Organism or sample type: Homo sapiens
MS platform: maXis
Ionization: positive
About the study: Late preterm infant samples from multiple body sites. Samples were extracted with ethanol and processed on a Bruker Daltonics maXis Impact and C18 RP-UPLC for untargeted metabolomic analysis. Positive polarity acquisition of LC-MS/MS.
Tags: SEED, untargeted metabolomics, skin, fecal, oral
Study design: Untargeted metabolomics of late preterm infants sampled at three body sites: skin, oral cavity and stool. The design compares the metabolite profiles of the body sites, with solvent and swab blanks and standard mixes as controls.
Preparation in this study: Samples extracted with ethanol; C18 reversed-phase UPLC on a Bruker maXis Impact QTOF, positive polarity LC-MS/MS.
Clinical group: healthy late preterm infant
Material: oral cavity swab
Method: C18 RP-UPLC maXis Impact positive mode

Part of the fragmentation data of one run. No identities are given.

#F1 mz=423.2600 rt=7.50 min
134.9872,12;
152.9982,48;
162.9828,36;
180.9936,100;
181.9971,5;
199.0046,15;
237.0574,4

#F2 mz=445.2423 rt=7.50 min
179.0719,6;
259.0399,5;
315.1043,6;
333.1152,4;
389.1787,10;
443.3444,100;
445.2426,19

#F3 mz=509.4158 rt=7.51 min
71.0884,11;
85.1031,13;
89.0620,80;
133.0888,87;
134.0922,10;
177.1153,32;
274.1877,10;
296.1997,100;
296.7015,34;
327.2079,12

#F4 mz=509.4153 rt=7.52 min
71.0881,10;
85.1034,27;
89.0620,100;
117.0927,8;
133.0887,96;
177.1152,29;
183.2157,10;
296.2000,49;
296.7014,12;
507.3193,14

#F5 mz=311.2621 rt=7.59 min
95.0872,4;
105.0352,56;
149.0630,100;
311.2621,31

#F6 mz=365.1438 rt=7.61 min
98.9772,8;
158.9999,7;
177.0092,12;
181.0401,6;
189.0447,6;
207.0604,8;
243.1066,9;
251.0816,6;
362.7441,7;
365.1442,100

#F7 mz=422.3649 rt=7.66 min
71.0870,17;
85.1036,24;
89.0619,100;
133.0877,63;
151.0983,12;
152.9975,45;
162.9829,24;
180.9930,87;
195.1271,13;
199.0043,24

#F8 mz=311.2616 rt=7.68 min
105.0362,29;
135.1197,4;
137.0997,4;
149.0621,100;
311.2621,40

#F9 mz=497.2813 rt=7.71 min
89.0622,2;
133.0882,4;
177.1151,2;
293.1432,2;
367.1432,3;
385.1540,2;
395.2111,3;
441.2178,13;
442.2235,3;
497.2805,100

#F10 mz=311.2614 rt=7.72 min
95.0890,4;
105.0363,38;
107.0876,7;
111.0835,4;
149.0625,100;
149.1360,4;
311.2589,11

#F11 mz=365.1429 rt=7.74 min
89.0602,4;
105.0348,3;
133.1028,3;
180.9912,3;
243.1030,5;
251.0507,3;
365.1430,100

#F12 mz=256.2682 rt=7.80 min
88.0775,10;
102.0933,9;
116.1087,4;
158.1581,2;
256.2684,100

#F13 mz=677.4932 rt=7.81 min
184.0762,1;
337.1109,16;
338.1127,2;
365.1427,34;
366.1464,7;
631.3986,1;
674.4603,1;
675.4126,1;
675.4550,1;
677.4925,100

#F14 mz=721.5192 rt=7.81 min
133.0892,1;
184.0768,1;
270.3206,1;
337.1128,1;
355.2895,1;
718.4335,1;
718.4796,1;
719.4515,3;
719.5103,2;
721.5184,100

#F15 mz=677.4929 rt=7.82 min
133.0914,1;
184.0759,1;
337.1108,22;
338.1133,4;
365.1425,43;
366.1467,7;
631.3990,1;
675.4418,2;
677.4922,100

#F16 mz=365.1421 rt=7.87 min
105.0356,5;
163.0786,3;
243.1016,9;
365.1432,100

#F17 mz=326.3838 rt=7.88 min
85.1032,1;
184.2093,2;
186.2252,22;
187.2273,2;
326.3840,100

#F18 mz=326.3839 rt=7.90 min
184.2089,2;
186.2249,24;
187.2285,4;
326.3838,100

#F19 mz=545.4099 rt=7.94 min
175.1346,2;
233.0815,2;
313.2009,2;
331.2159,3;
337.1109,12;
389.2662,1;
447.3006,4;
505.3363,3;
543.3833,4;
545.4116,100

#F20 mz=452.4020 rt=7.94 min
89.0620,100;
95.0863,48;
107.0887,72;
109.1015,50;
119.0880,56;
121.1044,63;
123.1206,67;
135.1195,62;
187.1527,59;
245.2319,90

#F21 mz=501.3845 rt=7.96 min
105.0350,1;
121.1023,1;
186.0862,1;
411.3672,2;
499.3811,13;
501.3825,100

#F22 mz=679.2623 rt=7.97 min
184.0748,4;
337.1100,41;
338.1123,7;
365.1418,100;
366.1454,23;
367.1480,4;
677.4925,29

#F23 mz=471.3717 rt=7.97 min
113.0259,6;
135.0829,4;
147.1189,5;
169.0895,4;
189.1136,6;
437.3491,12;
438.3546,4;
469.3318,7;
469.3646,5;
471.3723,100

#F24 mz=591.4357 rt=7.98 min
411.3688,100;
412.3721,32;
413.3762,5;
429.3804,4;
589.4382,21

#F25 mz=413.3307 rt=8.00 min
81.0691,2;
91.0559,2;
107.0530,3;
157.1079,4;
159.1185,3;
177.1693,3;
393.3608,3;
411.3224,3;
411.3701,15;
413.3304,100

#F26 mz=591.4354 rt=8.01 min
411.3689,100;
412.3725,32;
413.3757,4;
429.3795,3;
589.4369,9

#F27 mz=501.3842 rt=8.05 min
89.0604,2;
111.0842,2;
121.0686,4;
133.0882,2;
177.1159,1;
289.2603,2;
315.1891,3;
499.3279,3;
499.3820,15;
501.3842,100

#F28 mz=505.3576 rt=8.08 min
101.0612,2;
119.0860,1;
279.2381,2;
377.1985,1;
502.2873,2;
502.3887,43;
503.2772,2;
503.3347,7;
503.3870,14;
505.3566,100

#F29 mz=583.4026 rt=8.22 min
152.9965,13;
180.9923,52;
181.9955,14;
199.0029,13;
235.0033,45;
236.0080,14;
244.9878,21;
262.9989,100;
264.0026,36;
583.4041,63

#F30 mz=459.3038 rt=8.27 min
109.0251,6;
127.0417,38;
153.0216,21;
157.0201,5;
171.0325,15;
197.0120,6;
199.0261,100;
200.0285,12;
217.0354,11;
457.3565,45
